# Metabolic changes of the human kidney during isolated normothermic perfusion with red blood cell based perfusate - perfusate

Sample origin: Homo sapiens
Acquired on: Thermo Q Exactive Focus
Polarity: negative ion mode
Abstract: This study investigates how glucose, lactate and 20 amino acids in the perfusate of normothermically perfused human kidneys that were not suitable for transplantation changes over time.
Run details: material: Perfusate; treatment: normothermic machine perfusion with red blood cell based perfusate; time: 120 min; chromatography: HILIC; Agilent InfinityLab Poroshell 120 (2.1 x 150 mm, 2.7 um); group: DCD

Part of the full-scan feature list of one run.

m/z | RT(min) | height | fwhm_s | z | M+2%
194.049 | 2.00 | 4.6e4 | 6 | - | -
214.955 | 2.00 | 4.5e4 | 2 | - | -
280.070 | 2.00 | 4.1e4 | 8 | - | -
270.088 | 2.00 | 3.9e4 | 7 | - | -
302.066 | 2.00 | 3.8e4 | 6 | - | -
259.022 | 2.00 | 3.2e4 | 6 | - | -
278.073 | 2.00 | 3.1e4 | 7 | - | -
238.093 | 2.00 | 3.0e4 | 5 | - | -
90.019 | 2.00 | 2.7e5 | 7 | - | -
265.148 | 2.00 | 2.6e5 | 7 | 1 | -
311.295 | 2.00 | 2.1e5 | 3 | 1 | -
365.267 | 2.00 | 1.5e5 | 3 | 1 | -
343.266 | 2.00 | 1.0e5 | 2 | - | -
215.033 | 2.00 | 1.0e5 | 7 | - | -
327.233 | 2.00 | 8.1e4 | 2 | - | -
363.251 | 2.00 | 7.6e4 | 2 | - | -
199.064 | 2.00 | 6.6e4 | 6 | - | -
341.269 | 2.00 | 6.5e4 | 3 | - | -
199.035 | 2.00 | 6.4e4 | 9 | - | -
307.264 | 2.00 | 6.4e4 | 3 | - | -
339.208 | 2.00 | 5.5e4 | 1 | - | -
99.962 | 2.00 | 4.0e4 | 9 | - | -
192.034 | 2.00 | 3.8e4 | 5 | - | -
295.264 | 2.00 | 3.6e4 | 2 | - | -
341.205 | 2.00 | 3.3e4 | 2 | - | -
297.153 | 2.01 | 1.9e5 | 6 | 1 | -
343.285 | 2.01 | 1.5e5 | 3 | - | -
315.209 | 2.01 | 1.3e5 | 2 | - | -
341.223 | 2.01 | 1.1e5 | 2 | - | -
171.008 | 2.01 | 1.0e5 | 7 | - | -
375.220 | 2.01 | 9.9e4 | 2 | - | -
344.285 | 2.01 | 7.2e4 | 3 | - | -
340.203 | 2.01 | 6.8e4 | 6 | - | -
208.845 | 2.01 | 6.5e4 | 21 | - | -
233.918 | 2.01 | 5.2e4 | 16 | - | -
297.279 | 2.01 | 4.9e4 | 3 | - | -
92.025 | 2.01 | 4.6e4 | 6 | - | -
353.199 | 2.01 | 4.3e4 | 5 | - | -
301.217 | 2.01 | 3.5e4 | 1 | - | -
345.281 | 2.02 | 2.5e5 | 2 | 1 | -
124.991 | 2.02 | 1.4e5 | 7 | - | -
118.933 | 2.02 | 1.2e5 | 7 | - | -
166.022 | 2.02 | 1.2e5 | 9 | - | -
192.990 | 2.02 | 7.0e4 | 6 | - | -
329.269 | 2.02 | 6.7e4 | 3 | - | -
365.237 | 2.02 | 5.5e4 | 2 | - | -
225.069 | 2.02 | 5.2e4 | 3 | - | -
197.022 | 2.02 | 3.5e4 | 5 | - | -
173.990 | 2.02 | 3.4e4 | 5 | - | -
179.902 | 2.02 | 3.3e4 | 12 | - | -
219.058 | 2.02 | 3.3e4 | 5 | - | -
337.236 | 2.02 | 2.3e5 | 2 | - | -
313.191 | 2.02 | 2.2e5 | 2 | 1 | 38
267.233 | 2.02 | 2.2e5 | 3 | - | -
225.007 | 2.02 | 1.6e5 | 3 | - | -
88.012 | 2.02 | 1.5e5 | 7 | - | -
511.473 | 2.02 | 1.1e5 | 1 | - | -
539.505 | 2.02 | 1.1e5 | 2 | - | -
331.918 | 2.02 | 9.0e4 | 10 | - | -
349.205 | 2.02 | 7.2e4 | 2 | - | -
289.194 | 2.02 | 6.9e4 | 2 | - | -
197.060 | 2.02 | 6.8e4 | 6 | - | -
179.057 | 2.02 | 6.2e4 | 8 | - | -
137.024 | 2.02 | 5.4e4 | 3 | - | -
570.350 | 2.02 | 5.0e4 | 2 | - | -
76.970 | 2.02 | 4.5e4 | 6 | - | -
378.312 | 2.02 | 4.2e4 | 2 | - | -
179.083 | 2.02 | 4.1e4 | 4 | - | -
343.220 | 2.02 | 3.7e4 | 2 | - | -
173.005 | 2.02 | 3.5e4 | 6 | - | -
290.348 | 2.03 | 2.8e5 | 2 | 1 | 35
278.995 | 2.03 | 2.2e5 | 2 | - | -
349.352 | 2.03 | 1.8e5 | 2 | - | -
313.386 | 2.03 | 1.5e5 | 2 | - | -
239.202 | 2.03 | 1.4e5 | 2 | - | -
225.186 | 2.03 | 1.4e5 | 3 | - | -
301.238 | 2.03 | 1.2e5 | 3 | - | -
332.916 | 2.03 | 1.2e5 | 13 | - | -
327.254 | 2.03 | 1.2e5 | 3 | - | -
510.611 | 2.03 | 1.2e5 | 1 | - | -
336.374 | 2.03 | 1.1e5 | 2 | - | -
312.329 | 2.03 | 1.0e5 | 2 | - | -
280.991 | 2.03 | 9.8e4 | 2 | - | -
313.070 | 2.03 | 9.8e4 | 2 | - | -
217.061 | 2.03 | 9.2e4 | 7 | - | -
187.097 | 2.03 | 8.7e4 | 2 | - | -
251.352 | 2.03 | 7.5e4 | 2 | - | -
542.318 | 2.03 | 6.9e4 | 2 | - | -
300.376 | 2.03 | 6.7e4 | 2 | - | -
323.189 | 2.03 | 6.3e4 | 2 | - | -
289.341 | 2.03 | 6.3e4 | 1 | - | -
152.002 | 2.03 | 6.0e4 | 3 | - | -
337.205 | 2.03 | 5.4e4 | 3 | - | -
131.957 | 2.03 | 5.3e4 | 7 | - | -
157.976 | 2.03 | 4.9e4 | 22 | - | -
187.028 | 2.03 | 4.6e4 | 2 | - | -
338.961 | 2.03 | 4.0e4 | 2 | - | -
395.988 | 2.03 | 3.3e4 | 8 | - | -
396.113 | 2.03 | 3.3e4 | 3 | - | -
213.186 | 2.03 | 1.9e5 | 2 | - | -
272.063 | 2.03 | 1.3e5 | 8 | - | -
97.965 | 2.03 | 9.7e4 | 11 | - | -
404.014 | 2.03 | 9.4e4 | 8 | - | -
326.048 | 2.03 | 9.0e4 | 8 | - | -
315.041 | 2.03 | 8.2e4 | 7 | - | -
210.842 | 2.03 | 8.1e4 | 20 | - | -
214.047 | 2.03 | 6.8e4 | 2 | - | -
439.969 | 2.03 | 6.2e4 | 15 | - | -
236.039 | 2.03 | 6.1e4 | 2 | - | -
110.899 | 2.03 | 6.1e4 | 14 | - | -
243.992 | 2.03 | 6.0e4 | 2 | - | -
173.082 | 2.03 | 5.2e4 | 4 | - | -
238.343 | 2.03 | 5.2e4 | 2 | - | -
411.119 | 2.03 | 4.8e4 | 8 | - | -
202.960 | 2.03 | 4.0e4 | 9 | - | -
609.140 | 2.03 | 3.8e4 | 2 | - | -
221.970 | 2.03 | 3.3e4 | 7 | - | -
313.238 | 2.03 | 3.2e4 | 3 | - | -
205.035 | 2.03 | 3.2e4 | 5 | - | -
152.884 | 2.04 | 2.6e5 | 10 | - | -
150.886 | 2.04 | 2.4e5 | 17 | - | -
121.944 | 2.04 | 2.1e5 | 14 | - | -
96.922 | 2.04 | 1.7e5 | 111 | - | -
241.012 | 2.04 | 1.5e5 | 5 | - | -
108.902 | 2.04 | 1.3e5 | 9 | - | -
154.881 | 2.04 | 8.5e4 | 9 | - | -
248.080 | 2.04 | 6.5e4 | 2 | - | -
384.007 | 2.04 | 5.8e4 | 5 | - | -
212.839 | 2.04 | 5.4e4 | 13 | - | -
270.798 | 2.04 | 5.2e4 | 14 | - | -
117.983 | 2.04 | 4.3e4 | 8 | - | -
74.940 | 2.04 | 3.8e4 | 3 | - | -
397.332 | 2.04 | 3.8e4 | 2 | - | -
425.363 | 2.04 | 3.5e4 | 8 | - | -
441.967 | 2.04 | 3.3e4 | 3 | - | -
116.004 | 2.04 | 2.0e5 | 106 | - | -
185.155 | 2.04 | 1.9e5 | 3 | - | -
297.243 | 2.04 | 1.8e5 | 3 | - | -
118.001 | 2.04 | 1.2e5 | 106 | - | -
145.051 | 2.04 | 1.1e5 | 3 | - | -
437.973 | 2.04 | 6.4e4 | 7 | - | -
319.152 | 2.04 | 4.7e4 | 15 | - | -
231.921 | 2.04 | 4.7e4 | 11 | - | -
295.228 | 2.04 | 4.4e4 | 2 | - | -
226.966 | 2.04 | 3.2e4 | 18 | - | -
211.134 | 2.04 | 3.0e4 | 7 | - | -
155.108 | 2.05 | 8.2e4 | 6 | - | -
269.212 | 2.05 | 7.1e4 | 3 | - | -
243.009 | 2.05 | 5.0e4 | 4 | - | -
163.040 | 2.06 | 1.6e5 | 4 | - | -
249.113 | 2.06 | 1.4e5 | 3 | - | -
169.123 | 2.06 | 1.2e5 | 3 | - | -
217.144 | 2.06 | 1.0e5 | 3 | - | -
161.108 | 2.06 | 8.2e4 | 11 | - | -
311.223 | 2.06 | 7.8e4 | 2 | - | -
183.139 | 2.06 | 7.8e4 | 3 | - | -
213.149 | 2.06 | 5.4e4 | 8 | - | -
137.072 | 2.06 | 4.5e4 | 35 | - | -
227.165 | 2.06 | 3.5e4 | 1 | - | -
187.014 | 2.06 | 3.1e4 | 3 | - | -
356.171 | 2.06 | 2.4e5 | 3 | 1 | -
236.105 | 2.06 | 1.8e5 | 3 | - | -
248.973 | 2.06 | 1.8e5 | 29 | - | -
221.155 | 2.06 | 1.2e5 | 3 | - | -
299.259 | 2.06 | 7.8e4 | 3 | - | -
271.228 | 2.06 | 7.7e4 | 4 | - | -
220.147 | 2.06 | 6.2e4 | 3 | - | -
178.844 | 2.06 | 5.2e4 | 5 | - | -
223.098 | 2.06 | 5.0e4 | 4 | - | -
153.092 | 2.06 | 4.6e4 | 3 | - | -
429.301 | 2.06 | 4.0e4 | 3 | - | -
205.123 | 2.06 | 4.0e4 | 2 | - | -
125.900 | 2.06 | 3.5e4 | 2 | - | -
465.278 | 2.06 | 3.3e4 | 3 | - | -
449.364 | 2.06 | 3.2e4 | 5 | - | -
193.108 | 2.07 | 2.3e5 | 4 | - | -
169.834 | 2.07 | 9.2e4 | 29 | - | -
167.837 | 2.07 | 7.2e4 | 4 | - | -
203.129 | 2.07 | 6.8e4 | 5 | - | -
155.866 | 2.07 | 6.2e4 | 8 | - | -
180.842 | 2.07 | 5.5e4 | 5 | - | -
211.059 | 2.07 | 4.4e4 | 3 | - | -
187.051 | 2.07 | 3.3e4 | 14 | - | -
141.092 | 2.07 | 1.8e5 | 15 | - | -
138.890 | 2.08 | 9.4e4 | 9 | - | -
153.868 | 2.08 | 8.3e4 | 8 | - | -
171.832 | 2.08 | 6.4e4 | 12 | - | -
134.853 | 2.08 | 3.9e4 | 3 | - | -
167.108 | 2.08 | 3.8e4 | 6 | - | -
178.815 | 2.08 | 3.7e4 | 6 | - | -
208.790 | 2.08 | 3.6e4 | 6 | - | -
183.102 | 2.08 | 3.6e4 | 18 | - | -
136.877 | 2.09 | 8.5e4 | 9 | - | -
127.076 | 2.09 | 4.7e4 | 21 | - | -
234.803 | 2.09 | 3.2e4 | 10 | - | -
333.131 | 2.09 | 3.2e4 | 18 | - | -
575.468 | 2.09 | 3.0e4 | 6 | - | -
135.093 | 2.09 | 6.7e4 | 55 | - | -
435.085 | 2.09 | 5.6e4 | 7 | - | -
140.872 | 2.09 | 4.8e4 | 6 | - | -
596.498 | 2.09 | 4.5e4 | 7 | - | -
134.936 | 2.10 | 3.7e4 | 22 | - | -
125.900 | 2.10 | 3.3e4 | 4 | - | -
201.113 | 2.10 | 3.2e4 | 58 | - | -
167.836 | 2.10 | 8.2e4 | 2 | - | -
433.087 | 2.10 | 6.9e4 | 6 | - | -
593.478 | 2.10 | 6.7e4 | 9 | - | -
127.001 | 2.10 | 6.1e4 | 12 | - | -
227.129 | 2.10 | 3.2e4 | 22 | - | -
134.853 | 2.10 | 3.2e4 | 21 | - | -
144.045 | 2.10 | 3.0e4 | 7 | - | -
268.801 | 2.11 | 5.7e4 | 22 | - | -
244.138 | 2.11 | 5.4e4 | 7 | - | -
445.333 | 2.11 | 3.4e4 | 6 | - | -
192.911 | 2.12 | 1.1e5 | 36 | - | -
595.494 | 2.12 | 1.1e5 | 7 | - | -
138.875 | 2.12 | 8.2e4 | 9 | - | -
235.120 | 2.12 | 5.4e4 | 40 | - | -
221.082 | 2.12 | 1.1e5 | 6 | - | -
196.903 | 2.12 | 9.4e4 | 25 | - | -
167.837 | 2.14 | 6.0e4 | 7 | - | -
101.061 | 2.14 | 2.8e5 | 13 | - | -
125.900 | 2.14 | 3.0e4 | 3 | - | -
241.106 | 2.15 | 3.7e4 | 13 | - | -
420.157 | 2.15 | 3.6e4 | 17 | - | -
266.804 | 2.15 | 3.6e4 | 22 | - | -
236.799 | 2.15 | 3.3e4 | 14 | - | -
259.029 | 2.17 | 3.3e4 | 16 | - | -
396.113 | 2.17 | 4.3e4 | 16 | - | -
159.156 | 2.19 | 3.1e4 | 20 | - | -
316.890 | 2.20 | 1.1e5 | 33 | 1 | -
201.983 | 2.21 | 3.9e4 | 39 | - | -
156.999 | 2.22 | 4.9e4 | 39 | - | -
141.924 | 2.22 | 4.2e4 | 56 | - | -
162.934 | 2.22 | 3.4e4 | 6 | - | -
159.048 | 2.22 | 3.3e4 | 9 | - | -
125.900 | 2.22 | 3.3e4 | 6 | - | -
162.934 | 2.24 | 4.0e4 | 2 | - | -
279.960 | 2.24 | 3.8e4 | 51 | - | -
183.934 | 2.24 | 3.4e4 | 26 | - | -
187.134 | 2.30 | 2.4e5 | 23 | - | -
116.080 | 2.30 | 6.0e4 | 20 | - | -
136.028 | 2.30 | 4.5e4 | 11 | - | -
74.033 | 2.31 | 3.2e4 | 131 | - | -
92.025 | 2.32 | 3.9e4 | 13 | - | -
159.049 | 2.32 | 3.4e4 | 16 | - | -
188.137 | 2.32 | 3.0e4 | 22 | - | -
293.176 | 2.32 | 7.3e4 | 7 | - | -
162.934 | 2.33 | 4.5e4 | 31 | - | -
453.177 | 2.33 | 3.5e4 | 17 | - | -
173.118 | 2.36 | 4.6e4 | 36 | - | -
161.108 | 2.37 | 6.7e4 | 4 | - | -
168.999 | 2.37 | 5.3e4 | 17 | - | -
204.976 | 2.38 | 3.6e4 | 8 | - | -
248.080 | 2.40 | 3.7e4 | 9 | - | -
161.107 | 2.40 | 6.9e4 | 25 | - | -
197.032 | 2.45 | 4.1e4 | 20 | - | -
159.156 | 2.45 | 3.5e4 | 31 | - | -
136.863 | 2.51 | 1.4e5 | 80 | - | -
202.051 | 2.55 | 7.9e4 | 17 | - | -
343.025 | 2.59 | 3.6e4 | 28 | - | -
242.176 | 2.59 | 1.1e5 | 44 | - | -
163.076 | 2.59 | 5.1e4 | 40 | - | -
268.168 | 2.60 | 5.1e4 | 16 | - | -
127.040 | 2.62 | 4.3e4 | 51 | - | -
293.054 | 2.62 | 4.2e4 | 19 | - | -
292.213 | 2.63 | 3.1e4 | 16 | - | -
355.166 | 2.66 | 2.2e5 | 22 | - | -
177.128 | 2.66 | 1.1e5 | 18 | 1 | -
392.137 | 2.66 | 1.1e5 | 18 | - | -
179.035 | 2.68 | 6.2e4 | 26 | - | -
359.180 | 2.69 | 6.7e4 | 17 | - | -
278.153 | 2.69 | 3.8e4 | 17 | - | -
188.075 | 2.69 | 3.1e4 | 30 | - | -
197.076 | 2.71 | 1.5e5 | 36 | - | -
182.857 | 2.74 | 4.0e4 | 94 | - | -
272.883 | 2.74 | 3.1e4 | 46 | - | -
227.092 | 2.75 | 3.6e4 | 22 | - | -
177.860 | 2.76 | 7.2e4 | 96 | - | -
196.083 | 2.76 | 4.3e4 | 27 | - | -
159.157 | 2.76 | 3.4e4 | 15 | - | -
174.861 | 2.77 | 7.2e4 | 95 | - | -
193.087 | 2.80 | 3.8e4 | 25 | - | -
88.012 | 2.85 | 1.0e5 | 36 | - | -
135.045 | 2.85 | 3.1e4 | 5 | - | -
151.061 | 2.88 | 1.4e5 | 31 | - | -
267.073 | 2.89 | 6.1e4 | 23 | - | -
90.019 | 2.91 | 2.5e5 | 36 | - | -
141.011 | 2.91 | 3.2e4 | 4 | - | -
124.991 | 2.95 | 2.7e5 | 35 | - | -
222.080 | 2.95 | 5.9e4 | 66 | - | -
216.961 | 2.97 | 5.4e4 | 21 | - | -
230.990 | 2.99 | 7.5e4 | 19 | - | -
281.036 | 3.00 | 9.6e4 | 22 | - | -
171.005 | 3.00 | 7.2e4 | 7 | - | -
349.110 | 3.05 | 1.4e5 | 28 | - | -
280.042 | 3.06 | 3.4e4 | 20 | - | -
174.059 | 3.08 | 1.1e5 | 59 | - | -
329.190 | 3.08 | 4.2e4 | 26 | - | -
141.011 | 3.08 | 3.1e4 | 6 | - | -
136.898 | 3.09 | 5.1e4 | 8 | - | -
497.659 | 3.11 | 3.0e4 | 10 | - | -
122.033 | 3.11 | 4.6e4 | 18 | - | -
135.073 | 3.11 | 3.5e4 | 6 | - | -
152.023 | 3.14 | 1.3e5 | 24 | - | -
178.859 | 3.14 | 8.1e4 | 87 | - | -
141.011 | 3.14 | 3.3e4 | 23 | - | -
248.080 | 3.14 | 3.3e4 | 14 | - | -
180.859 | 3.15 | 1.1e5 | 96 | - | -
189.000 | 3.15 | 8.8e4 | 24 | - | -
351.107 | 3.15 | 4.8e4 | 27 | - | -
134.989 | 3.15 | 4.3e4 | 5 | - | -
214.022 | 3.15 | 5.2e4 | 22 | - | -
153.030 | 3.16 | 4.2e4 | 20 | - | -
837.002 | 3.18 | 3.5e4 | 8 | - | -
182.861 | 3.18 | 5.4e4 | 95 | - | -
136.028 | 3.19 | 1.9e5 | 28 | - | -
224.007 | 3.19 | 8.0e4 | 69 | - | -
85.066 | 3.19 | 3.6e4 | 34 | - | -
257.939 | 3.20 | 1.5e5 | 110 | - | -
92.025 | 3.21 | 2.2e5 | 27 | - | -
209.934 | 3.21 | 5.6e4 | 55 | - | -
279.011 | 3.21 | 1.1e5 | 27 | - | -
281.008 | 3.21 | 4.2e4 | 24 | - | -
277.014 | 3.22 | 1.2e5 | 27 | - | -
198.027 | 3.22 | 3.1e4 | 18 | - | -
172.005 | 3.23 | 6.7e4 | 26 | - | -
839.998 | 3.23 | 3.6e4 | 4 | - | -
156.945 | 3.24 | 4.7e4 | 54 | - | -
221.030 | 3.24 | 4.4e4 | 39 | - | -
695.330 | 3.24 | 3.1e4 | 14 | - | -
187.003 | 3.25 | 2.7e5 | 26 | - | -
176.859 | 3.25 | 5.6e4 | 93 | - | -
836.004 | 3.25 | 4.9e4 | 24 | - | -
182.032 | 3.25 | 3.4e4 | 21 | - | -
281.054 | 3.25 | 1.6e5 | 30 | 1 | -
357.981 | 3.25 | 4.0e4 | 17 | - | -
200.931 | 3.26 | 1.0e5 | 94 | - | -
181.048 | 3.29 | 3.1e4 | 24 | - | -
165.055 | 3.30 | 2.2e5 | 34 | - | -
110.917 | 3.30 | 1.0e5 | 41 | - | -
135.073 | 3.30 | 4.8e4 | 6 | - | -
198.934 | 3.31 | 8.8e4 | 94 | - | -
178.949 | 3.31 | 6.2e4 | 34 | - | -
283.052 | 3.31 | 5.0e4 | 27 | - | -
460.992 | 3.33 | 9.8e4 | 36 | - | -
466.983 | 3.33 | 4.3e4 | 21 | - | -
94.990 | 3.33 | 1.1e5 | 47 | - | -
515.992 | 3.33 | 4.0e4 | 27 | - | -
258.921 | 3.34 | 5.7e4 | 34 | - | -
248.979 | 3.34 | 1.3e5 | 28 | - | -
331.480 | 3.34 | 5.7e4 | 24 | - | -
354.985 | 3.35 | 7.1e4 | 24 | - | -
305.976 | 3.35 | 4.0e4 | 26 | - | -
434.893 | 3.35 | 3.8e4 | 25 | - | -
127.943 | 3.36 | 1.6e5 | 40 | - | -
355.984 | 3.36 | 6.0e4 | 28 | - | -
278.938 | 3.36 | 5.0e4 | 35 | - | -
324.944 | 3.36 | 4.3e4 | 40 | - | -
253.019 | 3.36 | 3.5e4 | 27 | - | -
462.989 | 3.36 | 1.4e5 | 29 | 1 | -
312.908 | 3.36 | 1.4e5 | 34 | 1 | 42
328.484 | 3.36 | 9.9e4 | 26 | - | -
276.931 | 3.36 | 9.8e4 | 34 | - | -
253.942 | 3.36 | 9.1e4 | 39 | - | -
303.979 | 3.36 | 8.7e4 | 26 | - | -
250.976 | 3.36 | 8.6e4 | 28 | - | -
202.928 | 3.36 | 5.6e4 | 91 | - | -
327.485 | 3.36 | 5.4e4 | 21 | - | -
498.990 | 3.36 | 5.2e4 | 8 | - | -
234.931 | 3.36 | 4.8e4 | 36 | - | -
498.325 | 3.36 | 4.6e4 | 19 | - | -
135.074 | 3.36 | 3.7e4 | 3 | - | -
458.995 | 3.36 | 3.2e4 | 16 | - | -
383.484 | 3.36 | 3.2e4 | 24 | - | -
500.322 | 3.36 | 3.2e4 | 10 | - | -
251.945 | 3.37 | 1.2e5 | 40 | - | -
174.008 | 3.37 | 9.2e4 | 24 | - | -
330.481 | 3.37 | 9.0e4 | 27 | - | -
356.982 | 3.37 | 8.0e4 | 22 | - | -
356.915 | 3.37 | 4.0e4 | 30 | - | -
837.336 | 3.37 | 6.0e4 | 1 | - | -
499.656 | 3.37 | 4.7e4 | 2 | - | -
134.989 | 3.37 | 4.4e4 | 18 | - | -
158.049 | 3.37 | 3.3e4 | 19 | - | -
838.999 | 3.37 | 3.2e4 | 21 | - | -
74.940 | 3.38 | 2.6e5 | 46 | - | -
179.860 | 3.38 | 4.4e4 | 93 | - | -
246.982 | 3.39 | 7.9e4 | 28 | - | -
694.665 | 3.39 | 4.1e4 | 17 | - | -
252.973 | 3.40 | 3.2e4 | 28 | - | -
254.938 | 3.40 | 1.8e5 | 39 | - | -
301.982 | 3.40 | 1.2e5 | 28 | - | -
197.958 | 3.40 | 1.0e5 | 39 | - | -
409.986 | 3.40 | 5.9e4 | 21 | - | -
332.915 | 3.41 | 1.8e5 | 40 | - | -
199.954 | 3.41 | 4.8e4 | 39 | - | -
407.989 | 3.41 | 3.9e4 | 21 | - | -
200.951 | 3.41 | 3.3e4 | 41 | - | -
180.947 | 3.41 | 3.2e4 | 33 | - | -
